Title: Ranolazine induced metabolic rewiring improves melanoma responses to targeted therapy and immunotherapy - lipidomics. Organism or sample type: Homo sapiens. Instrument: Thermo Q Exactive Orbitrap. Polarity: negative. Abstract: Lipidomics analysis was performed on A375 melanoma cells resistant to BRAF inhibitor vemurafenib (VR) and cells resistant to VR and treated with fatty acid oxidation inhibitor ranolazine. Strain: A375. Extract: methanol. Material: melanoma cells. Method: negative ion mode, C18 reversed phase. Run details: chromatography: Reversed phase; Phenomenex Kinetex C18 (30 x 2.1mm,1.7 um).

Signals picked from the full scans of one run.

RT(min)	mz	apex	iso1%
4.54	451.2565	3.6e4	-
4.54	468.2098	2.8e4	-
4.54	415.2710	2.3e4	-
4.54	453.2348	3.2e4	-
4.54	464.1783	2.5e4	-
4.54	409.1644	2.2e4	-
4.55	292.0621	7.8e4	-
4.55	162.8383	3.5e4	-
4.55	318.1645	3.2e4	-
4.55	559.2765	3.1e4	-
4.55	510.2204	2.7e4	-
4.55	153.0549	2.6e4	-
4.55	242.1116	2.6e4	-
4.55	162.0190	2.6e4	-
4.55	557.2976	2.6e4	-
4.55	465.2357	2.5e4	-
4.55	288.9954	2.5e4	-
4.55	570.2784	2.5e4	-
4.56	241.0718	3.5e4	-
4.56	529.3022	3.1e4	-
4.56	421.2459	3.0e4	-
4.56	492.2092	2.5e4	-
4.56	495.2819	2.5e4	-
4.56	413.2917	2.5e4	-
4.56	425.2916	2.5e4	-
4.56	545.2970	3.6e4	-
4.56	485.2765	3.5e4	-
4.56	481.4273	2.8e4	-
4.56	465.4683	2.7e4	-
4.56	193.0866	2.6e4	-
4.56	367.1771	2.6e4	-
4.56	549.2930	2.5e4	-
4.57	515.2503	3.8e4	-
4.57	411.2031	3.3e4	-
4.57	533.3527	2.6e4	-
4.57	358.1966	2.5e4	-
4.58	533.2616	3.2e4	-
4.58	295.1557	2.5e4	-
4.58	195.1388	2.2e4	-
4.58	172.1054	2.1e4	-
4.58	229.1810	3.1e4	-
4.58	535.2774	2.8e4	-
4.59	411.2396	2.8e4	-
4.59	363.1671	2.8e4	-
4.59	568.2625	2.4e4	-
4.59	469.2444	2.7e4	-
4.60	299.0777	2.7e4	-
4.60	496.2410	2.6e4	-
4.60	397.2967	2.5e4	-
4.60	255.2192	2.4e4	-
4.60	621.5839	2.2e4	-
4.61	447.2248	7.3e4	-
4.61	427.2707	2.3e4	-
4.61	559.3136	2.9e4	-
4.61	375.1818	2.8e4	-
4.62	494.2253	3.3e4	-
4.62	168.1024	3.0e4	-
4.62	340.2039	2.7e4	-
4.62	228.1242	2.5e4	-
4.62	158.0815	2.4e4	-
4.62	246.1067	2.4e4	-
4.63	226.1450	3.2e4	-
4.63	149.0712	3.1e4	-
4.63	535.3134	3.1e4	-
4.63	157.0975	3.0e4	-
4.63	181.0977	2.9e4	-
4.63	369.2289	2.7e4	-
4.63	169.0976	2.6e4	-
4.63	501.2351	3.8e4	-
4.63	441.3231	3.1e4	-
4.63	531.3181	2.7e4	-
4.64	167.0819	2.9e4	-
4.64	524.2362	2.6e4	-
4.64	163.0870	2.4e4	-
4.64	182.0818	2.3e4	-
4.64	527.2496	2.3e4	-
4.65	209.1294	2.7e4	-
4.65	391.2349	2.3e4	-
4.65	250.1452	3.0e4	-
4.65	617.4833	2.9e4	-
4.66	150.0664	3.5e4	-
4.66	212.1291	3.5e4	-
4.66	508.2404	3.1e4	-
4.66	495.2818	2.4e4	-
4.66	545.2595	2.7e4	-
4.66	388.2073	2.5e4	-
4.66	281.1251	2.5e4	-
4.66	550.2517	2.4e4	-
4.67	183.0366	5.5e4	-
4.68	201.8018	2.9e4	-
4.68	535.2772	2.9e4	-
4.68	371.1357	2.8e4	-
4.68	533.2616	2.8e4	-
4.68	419.2663	2.8e4	-
4.68	311.1870	2.6e4	-
4.68	513.2706	2.2e4	-
4.68	301.2026	4.8e4	-
4.68	359.1359	4.8e4	-
4.68	327.1094	3.6e4	-
4.68	216.0956	3.4e4	-
4.68	421.2099	3.2e4	-
4.68	377.1830	3.1e4	-
4.68	371.2810	3.0e4	-
4.68	357.2655	2.9e4	-
4.68	427.3074	2.9e4	-
4.68	374.1915	2.8e4	-
4.68	246.1067	2.8e4	-
4.68	335.1720	2.7e4	-
4.68	543.2819	2.7e4	-
4.68	272.1229	2.7e4	-
4.68	215.0561	2.6e4	-
4.68	357.1198	2.6e4	-
4.68	260.1224	2.6e4	-
4.68	549.2929	2.5e4	-
4.68	300.1541	2.5e4	-
4.68	509.3629	2.5e4	-
4.68	464.1783	2.4e4	-
4.68	316.1490	2.3e4	-
4.69	315.2182	3.0e4	-
4.70	415.2710	2.3e4	-
4.70	360.2399	6.1e4	-
4.70	303.1092	5.9e4	-
4.70	189.0400	3.5e4	-
4.70	343.2495	3.2e4	-
4.70	415.1617	2.9e4	-
4.70	345.1200	2.6e4	-
4.70	234.9477	2.6e4	-
4.70	203.0922	2.5e4	-
4.70	492.2092	2.3e4	-
4.70	421.1873	2.2e4	-
4.70	313.0933	2.1e4	-
4.70	401.1454	1.9e4	-
4.71	225.9266	1.2e5	-
4.71	213.0768	1.0e5	-
4.71	404.1054	7.1e4	-
4.71	259.0827	7.0e4	-
4.71	377.0864	5.6e4	-
4.71	261.0984	5.0e4	-
4.71	273.1713	4.3e4	-
4.71	301.0934	4.0e4	-
4.71	371.2447	3.5e4	-
4.71	191.8579	3.3e4	-
4.71	347.1358	3.3e4	-
4.71	277.1298	3.2e4	-
4.71	198.9076	3.0e4	-
4.71	385.2969	2.8e4	-
4.71	257.0672	2.6e4	-
4.71	346.1596	2.2e4	-
4.71	185.0453	2.1e4	-
4.72	209.9489	1.3e5	-
4.72	403.1621	3.1e4	-
4.72	136.8907	3.1e4	-
4.72	289.0938	2.9e4	-
4.72	275.1143	5.8e4	-
4.72	190.8589	5.1e4	-
4.72	231.9437	4.7e4	-
4.72	217.8781	3.9e4	-
4.72	365.2669	3.7e4	-
4.72	244.8973	3.3e4	-
4.72	192.8560	3.3e4	-
4.72	247.8927	3.3e4	-
4.72	144.8655	2.7e4	-
4.72	222.9519	2.6e4	-
4.72	203.0558	2.5e4	-
4.72	191.9835	2.4e4	-
4.72	131.0339	2.4e4	-
4.72	470.1522	2.3e4	-
4.72	175.0606	2.2e4	-
4.72	271.9412	1.8e4	-
4.73	202.9872	5.7e4	-
4.73	219.9776	5.6e4	-
4.73	1403.9986	4.1e4	80
4.73	247.0826	3.8e4	-
4.73	245.0669	3.5e4	-
4.73	192.9583	3.4e4	-
4.73	375.2943	3.4e4	-
4.73	1430.0142	3.1e4	-
4.73	210.9313	2.8e4	-
4.73	237.9506	2.6e4	-
4.73	401.1309	2.6e4	-
4.73	189.0765	2.3e4	-
4.73	174.9541	1.9e4	-
4.74	201.0253	1.6e5	13
4.74	337.2370	3.5e4	-
4.74	238.9691	3.4e4	-
4.74	1432.0280	2.5e4	-
4.74	243.9532	8.6e4	-
4.74	299.0068	4.7e4	-
4.74	145.0497	4.4e4	-
4.74	316.9794	3.7e4	-
4.75	143.9905	1.0e5	-
4.75	223.0200	9.2e4	-
4.75	305.0237	8.5e4	-
4.75	141.0523	7.6e4	-
4.75	200.9448	4.9e4	-
4.75	387.0268	4.7e4	-
4.75	181.9372	4.1e4	-
4.75	127.0002	3.7e4	-
4.75	288.8979	2.9e4	-
4.75	291.0080	2.5e4	-
